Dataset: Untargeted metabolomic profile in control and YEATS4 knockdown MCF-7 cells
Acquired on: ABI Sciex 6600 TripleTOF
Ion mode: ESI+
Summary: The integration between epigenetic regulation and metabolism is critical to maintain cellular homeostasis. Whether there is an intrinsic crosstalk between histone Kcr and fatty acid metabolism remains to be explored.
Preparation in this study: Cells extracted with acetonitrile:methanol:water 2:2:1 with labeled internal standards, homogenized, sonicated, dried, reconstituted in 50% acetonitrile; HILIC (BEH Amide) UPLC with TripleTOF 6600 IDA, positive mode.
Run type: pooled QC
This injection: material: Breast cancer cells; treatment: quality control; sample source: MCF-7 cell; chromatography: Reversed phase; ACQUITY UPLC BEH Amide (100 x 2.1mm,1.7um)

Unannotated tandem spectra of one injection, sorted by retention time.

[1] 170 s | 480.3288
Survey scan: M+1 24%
peakList = {339.3025: 100, 44.0500: 49, 62.0600: 9, 155.0155: 7, 308.3022: 7, 265.2605: 6, 216.0700: 3}

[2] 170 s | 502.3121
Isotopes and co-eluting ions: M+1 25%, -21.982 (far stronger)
peakList = {339.3051: 100, 459.2585: 47, 136.0655: 30, 361.2838: 25, 502.3152: 16, 441.2537: 9, 308.3096: 7, 44.0500: 6, 155.0173: 4, 198.0558: 4}

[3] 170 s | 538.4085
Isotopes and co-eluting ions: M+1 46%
peakList = {184.0811: 100, 104.1082: 83, 538.4075: 68, 283.0548: 19, 459.2796: 19, 520.3939: 19, 66.9291: 9, 136.0655: 9, 238.0406: 9, 258.1198: 9}

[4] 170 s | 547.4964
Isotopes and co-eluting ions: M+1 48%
peakList = {538.4042: 100, 104.1068: 75, 109.1038: 75, 262.0680: 75, 57.0738: 50, 81.0734: 50, 85.1032: 50, 95.0907: 50, 135.1196: 50, 184.0849: 50}

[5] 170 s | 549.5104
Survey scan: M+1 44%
peakList = {549.5024: 100, 69.0742: 14, 81.0708: 14, 97.1021: 14, 104.1053: 14, 109.1053: 14, 184.0792: 14, 185.0892: 14, 547.4881: 14, 71.0895: 7}

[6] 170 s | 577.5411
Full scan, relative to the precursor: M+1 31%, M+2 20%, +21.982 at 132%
peakList = {577.5439: 100, 549.5024: 14, 239.2411: 11, 95.0866: 8, 83.0850: 6, 85.1058: 6, 97.1007: 6, 237.2238: 6, 247.2477: 6, 265.2628: 6}

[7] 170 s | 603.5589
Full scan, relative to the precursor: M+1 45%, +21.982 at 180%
peakList = {603.5594: 100, 577.5371: 19, 184.0754: 9, 265.2582: 9, 81.0734: 6, 109.1038: 6, 135.1196: 6, 136.0688: 6, 153.1663: 6, 267.2786: 6}

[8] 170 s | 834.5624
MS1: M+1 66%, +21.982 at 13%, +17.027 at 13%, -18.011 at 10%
peakList = {649.5394: 100, 760.6170: 45, 575.5327: 44, 184.0792: 12, 77.0709: 4, 88.9588: 4, 117.0834: 4, 164.1001: 4, 174.1066: 4, 339.2921: 4}

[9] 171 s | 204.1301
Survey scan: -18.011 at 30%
peakList = {86.0992: 100, 69.0719: 10}

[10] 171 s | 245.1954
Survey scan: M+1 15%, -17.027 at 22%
peakList = {86.0979: 100, 113.0391: 52, 44.0519: 7, 69.0707: 7, 70.0306: 7, 132.1064: 7, 142.0412: 7, 73.0305: 3, 73.9799: 3, 80.0554: 3}

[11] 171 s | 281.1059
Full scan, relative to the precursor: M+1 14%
peakList = {100.0265: 100, 91.0548: 60, 136.0738: 40, 146.0351: 40, 150.0328: 40, 152.0744: 40, 57.0738: 20, 65.9372: 20, 83.0505: 20, 86.0953: 20}

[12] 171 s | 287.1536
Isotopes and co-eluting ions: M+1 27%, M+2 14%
peakList = {86.1044: 100, 104.0495: 50, 146.0215: 50, 184.1708: 50, 238.1643: 50, 269.0946: 50, 284.0062: 50, 172.8166: 43, 174.0547: 43, 176.1152: 43}

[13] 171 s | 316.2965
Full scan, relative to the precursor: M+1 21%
peakList = {85.0306: 100, 280.2718: 39, 256.1143: 16, 71.0504: 10, 43.0171: 5, 48.9561: 5, 57.0377: 5, 60.0832: 5, 69.0707: 5, 81.0696: 5}

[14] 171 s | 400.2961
peakList = {133.0660: 100, 211.2101: 75, 127.0561: 50, 280.2836: 50, 49.0003: 25, 71.0919: 25, 74.0247: 25, 85.0280: 25, 87.0603: 25, 111.1213: 25}

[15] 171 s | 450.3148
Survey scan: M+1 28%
peakList = {136.0656: 100, 86.1005: 40, 107.1122: 40, 97.0288: 20, 163.0451: 20, 184.0735: 20, 391.2207: 20, 410.2685: 20, 432.3426: 20, 276.9642: 17}

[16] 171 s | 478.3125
peakList = {337.2994: 100, 44.0500: 71, 355.0815: 54, 306.2921: 36, 71.0883: 18, 104.1040: 18, 136.0607: 18, 179.1890: 18, 216.0701: 18, 241.1667: 18}

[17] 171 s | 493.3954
peakList = {184.0774: 100, 156.0778: 13, 86.1031: 9, 136.0640: 9, 185.0740: 9, 337.2865: 9, 60.0832: 4, 104.1111: 4, 163.0667: 4, 215.7872: 4}

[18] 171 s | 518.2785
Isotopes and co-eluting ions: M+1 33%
peakList = {457.2371: 100, 184.0774: 44, 475.2310: 44, 104.1111: 22, 136.0672: 22, 459.2618: 22, 518.2836: 22, 159.0733: 11, 171.1670: 11, 188.1650: 11}

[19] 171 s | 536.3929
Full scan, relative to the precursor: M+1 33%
peakList = {281.0652: 100, 104.1083: 94, 184.0812: 72, 415.0533: 32, 221.0920: 25, 395.3651: 19, 503.1378: 19, 147.0729: 13, 326.9754: 13, 341.0341: 13}

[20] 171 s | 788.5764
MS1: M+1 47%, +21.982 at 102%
peakList = {603.5529: 100, 184.0793: 19, 415.0705: 9, 536.3846: 9, 759.5829: 9, 130.1190: 5, 150.8515: 5, 185.0779: 5, 255.1526: 5, 281.0652: 5}

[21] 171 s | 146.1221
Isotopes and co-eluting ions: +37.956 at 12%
peakList = {87.0499: 100, 43.0198: 62, 47.9213: 10, 60.0821: 10, 77.0401: 10, 86.1044: 10, 128.0592: 10, 130.0469: 10, 41.9063: 8, 46.9591: 8}

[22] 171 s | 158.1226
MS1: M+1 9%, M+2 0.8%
peakList = {130.0693: 100, 41.0383: 62, 86.0953: 46, 103.0584: 46, 44.0509: 31, 69.0719: 31, 70.0694: 31, 77.0414: 31, 114.0679: 31, 115.0577: 31}

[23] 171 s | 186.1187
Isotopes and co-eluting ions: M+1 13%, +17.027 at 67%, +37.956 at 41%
peakList = {74.9319: 100, 86.0979: 100, 41.0392: 50, 43.0078: 50, 57.0728: 50, 84.0434: 50, 84.9982: 50, 103.9707: 50, 104.1427: 50, 130.0677: 50}

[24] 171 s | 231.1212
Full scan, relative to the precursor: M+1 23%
peakList = {159.0981: 100, 76.9267: 67, 74.9355: 33, 86.0041: 33, 103.9119: 33, 115.9639: 33, 117.9534: 33, 132.0902: 33, 134.9858: 33, 141.0013: 33}

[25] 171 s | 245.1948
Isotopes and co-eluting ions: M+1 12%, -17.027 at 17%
peakList = {86.0992: 100, 113.0391: 42, 44.0509: 8, 70.0330: 6, 96.0084: 6, 132.1064: 6, 142.0362: 6, 43.0549: 3, 69.0252: 3, 71.0149: 3}

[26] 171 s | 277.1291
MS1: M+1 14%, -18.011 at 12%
peakList = {159.0963: 100, 130.0693: 51, 132.0854: 46, 188.0763: 34, 146.0640: 27, 170.0656: 17, 231.1164: 14, 144.0835: 12, 160.0798: 10, 142.0713: 9}

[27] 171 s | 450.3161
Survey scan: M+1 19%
peakList = {159.0945: 100, 130.0693: 46, 188.0763: 46, 136.0705: 35, 128.8445: 23, 132.0902: 23, 146.0640: 23, 184.0812: 23, 212.0892: 23, 231.1228: 23}

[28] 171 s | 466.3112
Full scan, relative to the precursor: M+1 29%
peakList = {325.2826: 100, 184.0793: 66, 44.0500: 29, 104.1083: 29, 466.3060: 29, 448.3138: 19, 450.3246: 19, 62.0611: 10, 86.0940: 10, 155.0191: 10}

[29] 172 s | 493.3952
peakList = {184.0774: 100, 468.3293: 42, 104.1111: 31, 450.3187: 9, 86.0979: 6, 327.3008: 5, 136.0640: 4, 258.1154: 4, 285.2534: 4, 125.0035: 2}

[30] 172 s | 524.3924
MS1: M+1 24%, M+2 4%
peakList = {184.0793: 100, 524.3965: 84, 104.1083: 76, 506.3742: 13, 105.1130: 5, 185.0855: 4, 341.3197: 4, 86.1005: 3, 258.1200: 2, 186.0810: 2}

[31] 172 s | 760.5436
peakList = {184.0793: 100, 524.3900: 63, 575.5330: 37, 104.1097: 18, 506.3868: 10, 185.0836: 4, 105.1130: 3, 258.1222: 3, 324.2619: 3, 504.1250: 3}

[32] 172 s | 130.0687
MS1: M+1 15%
peakList = {130.0694: 100, 84.0512: 50, 103.0585: 50, 52.0204: 25, 56.0486: 25, 70.0683: 25, 77.0488: 25, 123.1220: 25, 41.0393: 21, 44.9039: 21}

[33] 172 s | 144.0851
peakList = {117.0714: 100, 70.0671: 80, 115.0592: 80, 91.0575: 60, 128.0545: 60, 77.0439: 40, 89.0398: 40, 103.0570: 40, 127.0577: 40, 43.0171: 20}

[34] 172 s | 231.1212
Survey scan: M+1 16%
peakList = {132.0871: 100, 159.0981: 100, 76.9267: 67, 98.9808: 67, 117.9596: 67, 142.0697: 67, 144.0870: 67, 50.9395: 33, 77.0439: 33, 86.0067: 33}

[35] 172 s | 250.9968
peakList = {223.9852: 100, 196.9716: 40, 74.9319: 15, 250.9966: 15, 80.9722: 8, 95.0511: 8, 101.0609: 8, 180.8011: 8, 191.1747: 8, 201.8236: 8}

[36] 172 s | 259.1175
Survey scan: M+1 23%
peakList = {170.0584: 100, 41.0402: 50, 86.0980: 50, 111.0428: 50, 111.9168: 50, 128.8334: 50, 129.1510: 50, 130.0566: 50, 135.8707: 50, 146.0641: 50}

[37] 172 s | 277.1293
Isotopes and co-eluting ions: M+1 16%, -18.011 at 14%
peakList = {159.0981: 100, 188.0783: 55, 130.0678: 45, 132.0854: 40, 146.0641: 25, 170.0620: 15, 231.1251: 15, 142.0697: 12, 160.0835: 6, 144.0819: 6}

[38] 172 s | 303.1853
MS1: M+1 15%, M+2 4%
peakList = {240.1509: 100, 182.1605: 64, 258.1562: 25, 132.0144: 19, 159.0981: 18, 97.0122: 14, 130.0710: 14, 145.1060: 14, 286.1633: 14, 79.0564: 11}

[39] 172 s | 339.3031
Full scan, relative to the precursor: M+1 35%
peakList = {83.0877: 100, 163.1152: 100, 182.1586: 100, 55.0525: 50, 57.0728: 50, 61.8996: 50, 67.0603: 50, 69.0708: 50, 71.0884: 50, 79.0527: 50}

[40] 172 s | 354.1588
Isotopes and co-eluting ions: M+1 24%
peakList = {130.0694: 100, 225.0929: 92, 281.1408: 82, 150.0587: 80, 152.0744: 66, 275.1267: 50, 249.1143: 41, 163.0954: 36, 292.1592: 36, 267.1249: 29}

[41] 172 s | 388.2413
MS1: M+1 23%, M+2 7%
peakList = {129.0584: 100, 210.1902: 90, 251.1592: 47, 268.1803: 47, 285.2084: 47, 388.2440: 47, 83.0544: 35, 111.0458: 35, 354.1951: 35, 71.0872: 23}

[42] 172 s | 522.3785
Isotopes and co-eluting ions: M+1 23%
peakList = {184.0813: 100, 104.1083: 86, 522.3744: 86, 504.3714: 18, 86.0993: 8, 258.1201: 3, 339.3055: 3}

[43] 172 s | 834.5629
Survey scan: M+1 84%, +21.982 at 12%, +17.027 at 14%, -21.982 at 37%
peakList = {522.3776: 100, 184.0813: 52, 649.5365: 31, 104.1083: 28, 504.3619: 20, 339.3003: 5, 834.5518: 5, 86.1032: 4, 311.0452: 4}

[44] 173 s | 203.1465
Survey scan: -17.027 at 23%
peakList = {132.0467: 100, 130.0678: 60, 157.0785: 40, 85.0436: 20, 86.0966: 20, 104.0538: 20, 158.0575: 20, 159.0787: 20, 165.9743: 20, 60.0298: 17}

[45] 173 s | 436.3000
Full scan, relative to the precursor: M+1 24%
peakList = {253.1431: 100, 436.2968: 100, 44.0500: 50, 73.9618: 50, 115.8792: 50, 132.0483: 50, 184.0794: 50, 187.9685: 50, 224.1177: 50, 235.1054: 50}

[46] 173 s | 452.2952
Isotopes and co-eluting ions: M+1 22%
peakList = {311.2683: 100, 44.0491: 42, 62.0622: 15, 237.2284: 11, 83.0864: 7, 280.2860: 7, 55.0557: 4, 57.0664: 4, 81.0532: 4, 93.0680: 4}

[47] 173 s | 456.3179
peakList = {315.2930: 100, 44.0500: 56, 311.2633: 45, 314.2856: 34, 313.2823: 22, 394.2539: 22, 62.0600: 11, 124.9219: 11, 132.9915: 11, 136.0657: 11}

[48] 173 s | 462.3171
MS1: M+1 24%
peakList = {341.0369: 100, 429.1111: 100, 367.1929: 50, 44.0528: 25, 147.0679: 25, 149.0532: 25, 169.8403: 25, 240.8352: 25, 296.9905: 25, 315.2930: 25}

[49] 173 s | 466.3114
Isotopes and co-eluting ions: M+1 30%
peakList = {325.2827: 100, 184.0813: 83, 104.1083: 39, 44.0500: 23, 466.3153: 16, 85.1020: 8, 86.1019: 8, 95.0840: 8, 155.0174: 8, 193.2185: 8}

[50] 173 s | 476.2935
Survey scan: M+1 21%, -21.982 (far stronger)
peakList = {433.2521: 100, 184.0775: 23, 415.2339: 23, 313.2849: 16, 325.2929: 16, 44.0500: 8, 136.0673: 8, 145.9978: 8, 151.8527: 8, 165.8458: 8}

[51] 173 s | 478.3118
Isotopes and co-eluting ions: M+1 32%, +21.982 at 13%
peakList = {337.2918: 100, 44.0510: 28, 433.2492: 17, 85.1033: 11, 86.0993: 11, 257.1546: 11, 313.2898: 11, 44.9651: 6, 58.9686: 6, 95.0881: 6}

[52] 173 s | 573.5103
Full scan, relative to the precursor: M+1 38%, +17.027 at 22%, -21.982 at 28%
peakList = {573.5155: 100, 337.2892: 20, 478.3460: 13, 45.9134: 7, 81.0696: 7, 107.0672: 7, 147.1156: 7, 155.8374: 7, 160.0604: 7, 164.0553: 7}

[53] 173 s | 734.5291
peakList = {549.4996: 100, 184.0775: 63, 185.0818: 17, 573.5054: 17, 396.6993: 11, 48.0303: 6, 87.9135: 6, 95.0895: 6, 311.2633: 6, 311.7197: 6}

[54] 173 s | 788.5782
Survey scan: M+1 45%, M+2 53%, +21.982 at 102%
peakList = {603.5670: 100, 184.0813: 11, 549.5227: 8, 352.3039: 5, 419.2730: 5, 734.6119: 5, 85.9585: 3, 141.9207: 3, 164.0175: 3, 166.8572: 3}

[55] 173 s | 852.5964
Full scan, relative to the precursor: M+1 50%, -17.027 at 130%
peakList = {575.5333: 100, 603.5601: 21, 352.2960: 7, 653.5722: 7, 67.8950: 4, 158.1989: 4, 184.0851: 4, 257.1591: 4, 339.2951: 4, 351.6632: 4}

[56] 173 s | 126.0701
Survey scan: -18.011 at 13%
peakList = {109.0407: 100, 126.0678: 60, 66.0365: 40, 95.0277: 40, 81.0506: 20, 82.0583: 20, 41.9208: 17, 42.0337: 17, 42.9286: 17, 45.9143: 17}

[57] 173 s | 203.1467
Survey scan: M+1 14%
peakList = {132.0481: 100, 86.0991: 65, 130.0676: 65, 44.0500: 32, 69.0707: 32, 157.0800: 32, 67.0269: 16, 104.0494: 16, 108.9790: 16, 119.0748: 16}

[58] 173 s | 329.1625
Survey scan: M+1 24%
peakList = {120.0844: 100, 98.9876: 32, 136.0786: 31, 266.1699: 9, 165.0592: 6, 182.0901: 6, 284.1765: 6, 57.0738: 3, 60.8876: 3, 88.0544: 3}

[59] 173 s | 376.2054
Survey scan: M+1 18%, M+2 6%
peakList = {86.0978: 100, 104.0537: 16, 146.0673: 13, 203.1432: 8, 69.0718: 3, 98.0614: 3, 174.0676: 3, 61.0104: 2}

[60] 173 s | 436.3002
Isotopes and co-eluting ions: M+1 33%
peakList = {86.0965: 100, 44.0509: 23, 203.1412: 17, 69.0695: 11, 98.0600: 11, 104.0566: 11, 146.0741: 11, 174.0620: 11, 42.9047: 6, 50.9464: 6}
